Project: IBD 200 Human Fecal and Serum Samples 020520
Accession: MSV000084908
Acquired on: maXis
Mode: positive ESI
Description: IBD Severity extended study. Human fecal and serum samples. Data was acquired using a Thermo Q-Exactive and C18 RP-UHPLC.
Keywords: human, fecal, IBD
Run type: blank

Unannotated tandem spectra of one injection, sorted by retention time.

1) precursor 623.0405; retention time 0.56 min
Product m/z | RA
:-: | :-:
331.9523 | 58
351.9591 | 37
353.9548 | 47
393.9686 | 117
413.9780 | 70
415.9707 | 93
455.9851 | 139
457.9792 | 51
475.9914 | 130
477.9891 | 263
540.0056 | 770
541.0094 | 112
558.0164 | 218
623.0322 | 999

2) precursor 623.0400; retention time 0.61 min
Product m/z | RA
:-: | :-:
331.9521 | 54
351.9582 | 38
393.9697 | 159
395.9648 | 44
413.9760 | 81
415.9725 | 105
455.9856 | 154
475.9919 | 147
477.9887 | 338
540.0048 | 837
541.0103 | 110
558.0167 | 279
623.0322 | 999

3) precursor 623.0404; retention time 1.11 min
Product m/z | RA
:-: | :-:
331.9530 | 91
333.9450 | 45
351.9574 | 62
393.9682 | 174
413.9755 | 90
415.9720 | 140
455.9866 | 148
457.9831 | 65
475.9956 | 178
477.9884 | 358
540.0049 | 999
541.0065 | 158
558.0168 | 351

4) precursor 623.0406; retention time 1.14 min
Product m/z | RA
:-: | :-:
289.9415 | 55
331.9490 | 60
351.9601 | 47
393.9681 | 152
413.9742 | 101
415.9725 | 101
455.9856 | 123
457.9851 | 58
475.9928 | 182
477.9870 | 333
540.0055 | 839
541.0057 | 116
558.0167 | 249
623.0321 | 999

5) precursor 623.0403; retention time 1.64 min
Product m/z | RA
:-: | :-:
331.9528 | 57
351.9561 | 78
393.9687 | 136
413.9744 | 93
415.9703 | 89
455.9875 | 103
457.9851 | 63
475.9921 | 151
477.9904 | 267
540.0060 | 791
541.0068 | 98
558.0184 | 235
623.0319 | 999

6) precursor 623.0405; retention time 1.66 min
Product m/z | RA
:-: | :-:
289.9408 | 38
291.9397 | 36
331.9539 | 50
351.9568 | 43
393.9697 | 144
413.9741 | 85
415.9716 | 73
455.9902 | 122
457.9841 | 47
475.9930 | 158
477.9883 | 191
540.0070 | 771
541.0068 | 91
558.0173 | 218
623.0314 | 999

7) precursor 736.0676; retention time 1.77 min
Product m/z | RA
:-: | :-:
115.0356 | 117
622.0217 | 45
644.0085 | 999
645.0209 | 136

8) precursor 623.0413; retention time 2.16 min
Product m/z | RA
:-: | :-:
331.9511 | 78
351.9574 | 59
353.9543 | 53
393.9688 | 134
413.9736 | 72
415.9718 | 138
455.9883 | 164
457.9790 | 43
475.9926 | 174
477.9871 | 257
478.9867 | 44
540.0065 | 883
541.0052 | 107
558.0153 | 267
623.0328 | 999

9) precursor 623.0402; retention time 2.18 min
Product m/z | RA
:-: | :-:
289.9452 | 36
331.9511 | 53
351.9611 | 36
393.9701 | 143
413.9733 | 92
415.9669 | 129
455.9879 | 96
457.9798 | 38
475.9955 | 144
477.9897 | 301
478.9919 | 40
540.0061 | 836
541.0071 | 108
558.0167 | 246
623.0323 | 999

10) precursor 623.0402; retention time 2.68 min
Product m/z | RA
:-: | :-:
331.9540 | 49
351.9566 | 43
393.9703 | 106
413.9732 | 74
415.9721 | 83
455.9862 | 108
457.9836 | 37
475.9920 | 99
477.9873 | 255
478.9876 | 34
540.0055 | 720
541.0070 | 87
558.0155 | 192
559.0181 | 39
623.0323 | 999

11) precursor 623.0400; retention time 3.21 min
Product m/z | RA
:-: | :-:
289.9375 | 47
331.9520 | 72
351.9594 | 66
393.9676 | 201
413.9731 | 72
415.9731 | 116
455.9844 | 123
457.9815 | 48
475.9975 | 115
477.9881 | 266
540.0057 | 809
541.0103 | 79
558.0172 | 260
623.0323 | 999

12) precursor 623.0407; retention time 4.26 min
Product m/z | RA
:-: | :-:
290.9275 | 47
331.9553 | 64
393.9708 | 206
395.9705 | 55
413.9764 | 82
415.9690 | 108
455.9868 | 193
475.9949 | 195
477.9879 | 376
478.9890 | 55
540.0063 | 999
541.0092 | 113
558.0148 | 302

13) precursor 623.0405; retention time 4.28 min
Product m/z | RA
:-: | :-:
291.9379 | 40
331.9539 | 59
393.9684 | 116
395.9638 | 39
413.9762 | 93
415.9743 | 100
455.9904 | 123
457.9797 | 40
475.9929 | 169
477.9880 | 311
540.0056 | 882
541.0102 | 86
558.0168 | 218
623.0314 | 999

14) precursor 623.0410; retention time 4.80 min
Product m/z | RA
:-: | :-:
125.9888 | 44
331.9491 | 58
333.9504 | 56
351.9591 | 82
393.9724 | 169
413.9736 | 78
415.9703 | 117
455.9870 | 157
457.9795 | 74
475.9927 | 138
477.9889 | 326
478.9869 | 61
540.0063 | 999
541.0062 | 148
558.0164 | 205

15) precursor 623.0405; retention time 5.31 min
Product m/z | RA
:-: | :-:
331.9538 | 46
353.9555 | 44
393.9684 | 157
395.9667 | 43
413.9790 | 121
415.9717 | 113
455.9849 | 146
457.9850 | 58
475.9936 | 215
477.9878 | 264
478.9808 | 58
540.0065 | 928
541.0076 | 101
558.0176 | 305
623.0321 | 999

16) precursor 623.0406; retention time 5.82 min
Product m/z | RA
:-: | :-:
291.9481 | 32
331.9514 | 69
351.9612 | 34
353.9543 | 36
393.9671 | 130
413.9771 | 83
415.9717 | 89
455.9835 | 103
457.9843 | 40
475.9912 | 136
477.9876 | 316
478.9797 | 41
540.0047 | 678
541.0072 | 87
558.0154 | 202
623.0317 | 999

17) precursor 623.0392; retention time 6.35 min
Product m/z | RA
:-: | :-:
331.9530 | 40
351.9603 | 66
393.9689 | 132
395.9663 | 39
413.9749 | 109
415.9718 | 87
455.9892 | 109
457.9778 | 48
475.9910 | 139
477.9865 | 209
478.9907 | 40
540.0060 | 711
541.0081 | 100
558.0178 | 210
623.0322 | 999

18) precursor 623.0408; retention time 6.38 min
Product m/z | RA
:-: | :-:
331.9527 | 77
393.9700 | 157
413.9771 | 83
415.9709 | 48
455.9877 | 139
457.9836 | 47
475.9934 | 147
477.9884 | 236
540.0053 | 776
541.0070 | 103
542.0098 | 42
558.0147 | 189
623.0328 | 999

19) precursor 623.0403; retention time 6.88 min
Product m/z | RA
:-: | :-:
125.9895 | 45
331.9507 | 57
351.9607 | 61
353.9515 | 39
393.9661 | 138
413.9731 | 110
415.9668 | 83
455.9852 | 142
457.9867 | 38
475.9914 | 176
477.9877 | 314
478.9894 | 38
540.0035 | 768
541.0101 | 58
558.0149 | 193
623.0331 | 999

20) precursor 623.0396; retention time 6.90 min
Product m/z | RA
:-: | :-:
291.9362 | 39
331.9530 | 108
351.9599 | 59
353.9529 | 57
393.9691 | 142
413.9764 | 74
415.9712 | 103
455.9858 | 106
457.9802 | 40
475.9927 | 107
477.9901 | 340
478.9915 | 48
540.0048 | 761
541.0066 | 112
558.0184 | 197
623.0316 | 999

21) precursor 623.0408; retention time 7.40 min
Product m/z | RA
:-: | :-:
125.9884 | 35
269.9341 | 43
331.9509 | 68
351.9599 | 56
393.9683 | 149
413.9733 | 83
415.9715 | 70
455.9839 | 168
457.9828 | 63
475.9950 | 148
477.9899 | 235
478.9919 | 42
540.0037 | 689
541.0092 | 104
558.0153 | 193
559.0286 | 35
623.0332 | 999

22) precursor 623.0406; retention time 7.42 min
Product m/z | RA
:-: | :-:
289.9373 | 40
311.9409 | 34
331.9495 | 55
333.9452 | 38
351.9622 | 40
353.9529 | 51
393.9716 | 117
413.9751 | 78
415.9738 | 109
455.9872 | 143
457.9845 | 40
475.9951 | 180
477.9903 | 185
540.0066 | 745
541.0099 | 114
558.0181 | 247
559.0267 | 53
623.0323 | 999

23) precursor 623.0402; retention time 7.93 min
Product m/z | RA
:-: | :-:
331.9534 | 63
351.9614 | 55
353.9555 | 44
393.9665 | 71
395.9635 | 36
413.9723 | 56
415.9700 | 143
455.9866 | 154
475.9924 | 186
477.9903 | 222
478.9908 | 42
540.0065 | 714
541.0077 | 92
558.0186 | 224
623.0309 | 999

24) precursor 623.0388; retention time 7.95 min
Product m/z | RA
:-: | :-:
331.9553 | 56
391.9691 | 41
393.9713 | 189
413.9748 | 64
415.9713 | 71
455.9822 | 101
457.9896 | 42
475.9928 | 182
477.9877 | 342
478.9915 | 43
540.0068 | 944
541.0090 | 97
558.0136 | 300
623.0302 | 999

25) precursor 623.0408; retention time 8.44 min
Product m/z | RA
:-: | :-:
287.9452 | 47
290.9270 | 65
311.9416 | 56
351.9559 | 51
352.9462 | 42
393.9720 | 95
415.9685 | 114
455.9870 | 262
475.9928 | 152
477.9886 | 269
540.0063 | 892
541.0106 | 99
558.0170 | 286
623.0328 | 999

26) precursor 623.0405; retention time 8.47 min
Product m/z | RA
:-: | :-:
125.9890 | 35
269.9344 | 37
331.9502 | 102
351.9620 | 59
353.9523 | 42
393.9718 | 135
395.9660 | 36
413.9756 | 77
415.9694 | 62
455.9857 | 179
457.9796 | 40
475.9913 | 158
477.9900 | 269
478.9764 | 42
540.0062 | 795
541.0067 | 64
558.0155 | 229
623.0327 | 999

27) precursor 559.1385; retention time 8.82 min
Product m/z | RA
:-: | :-:
380.8192 | 999

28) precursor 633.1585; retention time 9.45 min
Product m/z | RA
:-: | :-:
80.9490 | 10
107.9638 | 11
184.8842 | 13
224.0600 | 13
225.0586 | 13
283.0541 | 13
355.0669 | 29
356.0595 | 13
358.0655 | 11
372.1097 | 11
633.1500 | 999

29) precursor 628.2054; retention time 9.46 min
Product m/z | RA
:-: | :-:
200.8620 | 97
223.0614 | 743
224.0624 | 135
225.0393 | 212
266.9923 | 139
268.9787 | 102
281.0485 | 186
285.0065 | 378
286.0074 | 122
287.0086 | 85
299.0628 | 268
300.0653 | 157
302.0568 | 93
347.2747 | 116
355.0660 | 999
356.0710 | 298
357.0670 | 98
359.0277 | 188
371.0966 | 165
372.0996 | 127
416.7226 | 86
625.3053 | 99

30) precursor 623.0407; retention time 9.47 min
Product m/z | RA
:-: | :-:
331.9510 | 102
351.9546 | 87
353.9535 | 51
393.9697 | 164
395.9704 | 55
413.9738 | 130
415.9696 | 142
455.9861 | 217
457.9818 | 73
475.9901 | 214
477.9880 | 351
540.0038 | 999
541.0068 | 166
558.0142 | 313

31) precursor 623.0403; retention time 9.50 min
Product m/z | RA
:-: | :-:
289.9391 | 62
290.9218 | 40
331.9540 | 77
351.9554 | 63
393.9692 | 87
395.9684 | 36
413.9775 | 68
415.9694 | 93
455.9847 | 89
457.9864 | 48
475.9934 | 155
477.9886 | 279
540.0045 | 723
541.0067 | 65
558.0148 | 250
602.0207 | 36
623.0323 | 999

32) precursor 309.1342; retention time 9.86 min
Product m/z | RA
:-: | :-:
80.9482 | 879
83.0859 | 799
88.0756 | 543
116.1051 | 759
121.0996 | 903
142.1238 | 719
149.1300 | 999
181.0807 | 519
184.8921 | 575
307.1444 | 615
307.1886 | 567

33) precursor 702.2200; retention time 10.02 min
Product m/z | RA
:-: | :-:
73.0459 | 248
223.0617 | 903
281.0520 | 333
284.8131 | 210
285.0050 | 229
297.0846 | 320
299.0583 | 554
300.0544 | 184
301.0503 | 210
341.0125 | 274
355.0672 | 999
356.0660 | 567
357.0642 | 378
359.0242 | 344
360.0284 | 282
361.0284 | 269
371.1021 | 450
372.1013 | 181
373.0882 | 264
429.0890 | 554
430.0921 | 266
431.0973 | 186

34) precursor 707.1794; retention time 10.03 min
Product m/z | RA
:-: | :-:
82.9432 | 294
162.9029 | 249
223.0625 | 373
224.0636 | 282
225.0533 | 402
283.0453 | 361
297.0815 | 286
299.0568 | 406
301.0608 | 468
341.1414 | 278
343.0126 | 344
344.7700 | 245
355.0651 | 721
356.0667 | 497
357.0668 | 999
358.0699 | 435
359.0286 | 522
371.0968 | 261
373.1047 | 307
374.0972 | 290
495.2586 | 253
607.3905 | 336

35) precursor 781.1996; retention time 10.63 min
Product m/z | RA
:-: | :-:
110.8982 | 48
223.0524 | 37
224.0673 | 32
226.0588 | 29
294.1386 | 27
297.0812 | 25
299.0948 | 26
309.1310 | 28
323.1439 | 36
355.0689 | 25
356.0672 | 36
357.0710 | 90
359.0356 | 30
360.0193 | 31
371.1028 | 44
372.0988 | 52
373.1089 | 45
429.0760 | 29
448.1211 | 35
781.1931 | 999

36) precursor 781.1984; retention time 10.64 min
Product m/z | RA
:-: | :-:
132.9855 | 414
167.0539 | 380
216.9191 | 301
223.0636 | 781
224.0623 | 545
225.0765 | 257
281.0499 | 305
285.0063 | 410
297.0781 | 471
299.0613 | 685
301.0538 | 266
341.0191 | 297
355.0666 | 772
356.0656 | 886
357.0683 | 999
371.1058 | 881
372.1001 | 964
373.1000 | 964
374.1005 | 345
429.0874 | 275
430.0868 | 894
505.1115 | 275

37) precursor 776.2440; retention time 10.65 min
Product m/z | RA
:-: | :-:
223.0586 | 261
266.9994 | 166
281.0480 | 154
282.0504 | 123
286.0189 | 107
297.0801 | 104
299.0614 | 461
341.0249 | 118
355.0681 | 999
356.0662 | 419
357.0659 | 352
358.0600 | 178
359.0278 | 252
360.0271 | 207
371.0994 | 418
372.0993 | 263
373.0961 | 169
429.0880 | 282
431.0775 | 179
445.1248 | 166
446.1258 | 137
504.1137 | 120

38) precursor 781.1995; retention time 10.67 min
Product m/z | RA
:-: | :-:
167.0503 | 26
223.0594 | 24
225.0606 | 20
267.1099 | 23
281.0466 | 26
285.0103 | 26
299.0612 | 36
301.0603 | 27
355.0671 | 49
356.0691 | 58
357.0664 | 67
358.0593 | 17
359.0593 | 29
360.0258 | 38
371.0981 | 59
372.0868 | 19
373.0934 | 17
429.0847 | 18
430.0854 | 28
431.0805 | 19
446.1383 | 25
781.1881 | 999

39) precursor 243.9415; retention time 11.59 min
Product m/z | RA
:-: | :-:
66.0340 | 49
74.9348 | 49
83.0589 | 65
107.0585 | 110
124.0851 | 999
133.9719 | 118
143.9669 | 47
148.0850 | 117
165.1113 | 93

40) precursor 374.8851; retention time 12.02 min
Product m/z | RA
:-: | :-:
80.9463 | 856
82.9431 | 290
90.9752 | 999
123.0387 | 111
132.9843 | 116
147.0033 | 125
158.9611 | 264
175.0316 | 145
184.8873 | 229
191.0642 | 130
193.0802 | 149
206.8912 | 122
208.8920 | 133
221.1096 | 98
238.9058 | 128
309.1261 | 109
311.1546 | 106
315.1890 | 372
372.1649 | 120
373.1438 | 105
373.1956 | 259
373.2318 | 194

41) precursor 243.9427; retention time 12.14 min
Product m/z | RA
:-: | :-:
83.0588 | 71
107.0573 | 121
124.0857 | 999
133.9672 | 39
143.9673 | 70
148.0835 | 180
165.1176 | 52
189.1143 | 45

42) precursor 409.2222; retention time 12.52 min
Product m/z | RA
:-: | :-:
64.9758 | 151
80.9462 | 999
82.9437 | 338
90.9745 | 976
107.9644 | 326
123.0398 | 466
132.9872 | 129
147.0005 | 134
158.9624 | 225
179.1025 | 151
181.0842 | 143
206.8906 | 142
216.9217 | 345
221.1157 | 162
223.0981 | 140
237.1064 | 212
249.1076 | 162
277.1440 | 193
347.1815 | 131
349.1642 | 151
407.2030 | 277
409.2186 | 385

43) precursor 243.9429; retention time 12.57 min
Product m/z | RA
:-: | :-:
83.0598 | 57
107.0590 | 229
117.9786 | 53
124.0841 | 999
148.0828 | 146

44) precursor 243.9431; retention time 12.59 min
Product m/z | RA
:-: | :-:
66.0329 | 42
87.9672 | 39
107.0573 | 106
124.0846 | 999
133.9725 | 40
148.0833 | 185

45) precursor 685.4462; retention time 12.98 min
Product m/z | RA
:-: | :-:
80.9471 | 410
90.9752 | 659
123.0403 | 246
158.9605 | 340
175.9511 | 223
200.9487 | 202
203.0275 | 240
206.8911 | 173
210.8890 | 196
216.9217 | 580
218.9159 | 313
223.0914 | 223
226.9521 | 999
231.0514 | 188
269.1340 | 170
280.8958 | 214
303.0790 | 167
329.1672 | 170
344.8603 | 331
371.2569 | 167

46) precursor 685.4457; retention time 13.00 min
Product m/z | RA
:-: | :-:
80.9417 | 18
90.9754 | 21
158.9628 | 59
216.9195 | 56
218.9176 | 37
226.9505 | 66
235.1315 | 18
256.8818 | 21
267.1187 | 18
352.8974 | 20
369.1342 | 26
685.4360 | 999

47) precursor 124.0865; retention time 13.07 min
Product m/z | RA
:-: | :-:
77.0376 | 434
78.0407 | 87
79.0530 | 370
80.0574 | 108
81.0681 | 47
93.0667 | 50
95.0460 | 226
96.0512 | 44
105.0408 | 99
106.0637 | 999
107.0714 | 358
108.0722 | 68
120.0792 | 291
121.0860 | 533
122.0932 | 416

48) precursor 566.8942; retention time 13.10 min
Product m/z | RA
:-: | :-:
80.9470 | 40
90.9748 | 200
107.9626 | 35
158.9604 | 480
216.9176 | 47
226.9488 | 999
362.9224 | 67
564.6089 | 57

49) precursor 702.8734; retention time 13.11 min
Product m/z | RA
:-: | :-:
90.9743 | 130
158.9612 | 172
200.9467 | 45
216.9196 | 56
226.9489 | 999
227.9507 | 35
292.9579 | 32
294.9352 | 87
362.9226 | 182
395.2104 | 31
423.2490 | 35
430.8379 | 31

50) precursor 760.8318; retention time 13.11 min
Product m/z | RA
:-: | :-:
90.9748 | 160
101.0694 | 84
158.9627 | 134
177.9274 | 51
200.9511 | 79
216.9213 | 416
218.9182 | 142
226.9496 | 999
282.8893 | 62
284.9031 | 71
294.9368 | 226
336.9262 | 85
352.8972 | 328
354.8953 | 98
362.9256 | 189
420.8838 | 279
422.8130 | 78
422.8755 | 52
430.9206 | 52

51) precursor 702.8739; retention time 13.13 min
Product m/z | RA
:-: | :-:
90.9777 | 43
132.9864 | 30
158.9604 | 123
174.9528 | 27
200.9526 | 42
216.9209 | 48
226.9489 | 999
228.9525 | 24
294.9420 | 38
310.9149 | 33
336.9277 | 50
362.9247 | 230
363.9339 | 36
383.1327 | 25
430.9135 | 124
607.3888 | 24

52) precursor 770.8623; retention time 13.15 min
Product m/z | RA
:-: | :-:
90.9743 | 90
158.9614 | 104
200.9521 | 36
226.9495 | 999
227.9545 | 58
294.9412 | 51
362.9263 | 495
420.8856 | 42
430.8356 | 26
430.9092 | 226
498.9031 | 45

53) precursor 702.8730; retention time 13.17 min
Product m/z | RA
:-: | :-:
90.9750 | 32
158.9605 | 135
226.9495 | 999
227.9551 | 30
294.9371 | 66
362.9244 | 199
430.9097 | 85
498.8944 | 31

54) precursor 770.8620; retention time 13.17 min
Product m/z | RA
:-: | :-:
90.9752 | 30
158.9628 | 169
216.9164 | 21
226.9496 | 999
227.9520 | 26
228.9588 | 30
294.9349 | 89
362.9247 | 512
430.9119 | 250
431.9146 | 25
488.8794 | 20
498.8903 | 57
514.9042 | 25
566.8899 | 50

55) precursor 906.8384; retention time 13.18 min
Product m/z | RA
:-: | :-:
124.0844 | 128
158.9607 | 178
200.9488 | 65
226.9490 | 999
242.9234 | 42
247.1654 | 410
294.9370 | 117
362.9236 | 830
364.9250 | 45
395.9084 | 41
430.9138 | 824
431.9257 | 45
498.8986 | 239
499.9143 | 39
540.8810 | 50
566.8897 | 260
634.8767 | 144
635.8742 | 46
702.8592 | 117
770.8523 | 58

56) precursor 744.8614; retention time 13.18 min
Product m/z | RA
:-: | :-:
64.9766 | 53
90.9745 | 157
158.9603 | 145
200.9502 | 999
226.9484 | 481
298.9798 | 54
336.9252 | 900
404.9123 | 319
405.9168 | 56
430.9137 | 93
472.9034 | 116
514.8978 | 51
650.8686 | 49

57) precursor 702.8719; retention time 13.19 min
Product m/z | RA
:-: | :-:
90.9752 | 53
158.9611 | 133
216.9199 | 25
226.9497 | 999
294.9417 | 73
362.9221 | 227
430.9135 | 155

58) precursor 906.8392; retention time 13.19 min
Product m/z | RA
:-: | :-:
90.9747 | 47
124.0858 | 296
158.9649 | 48
200.9509 | 66
226.9508 | 999
228.9510 | 70
247.1662 | 300
248.1696 | 83
294.9379 | 121
336.9254 | 123
352.8910 | 45
362.9234 | 518
363.9311 | 54
430.9126 | 779
498.8991 | 437
499.8962 | 50
566.8839 | 189
634.8814 | 162
702.8746 | 71
708.7903 | 51

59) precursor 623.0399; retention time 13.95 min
Product m/z | RA
:-: | :-:
125.9886 | 42
331.9522 | 59
373.9640 | 34
393.9702 | 126
413.9743 | 77
415.9721 | 109
455.9882 | 95
457.9810 | 39
475.9937 | 102
477.9897 | 294
478.9873 | 41
540.0051 | 746
541.0095 | 70
558.0175 | 200
623.0325 | 999

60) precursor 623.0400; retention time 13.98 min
Product m/z | RA
:-: | :-:
331.9504 | 56
351.9592 | 73
393.9704 | 136
413.9730 | 72
415.9727 | 92
455.9886 | 145
457.9821 | 46
475.9910 | 152
477.9874 | 311
478.9868 | 54
540.0047 | 999
541.0095 | 73
558.0176 | 297
559.0157 | 44
623.0332 | 961
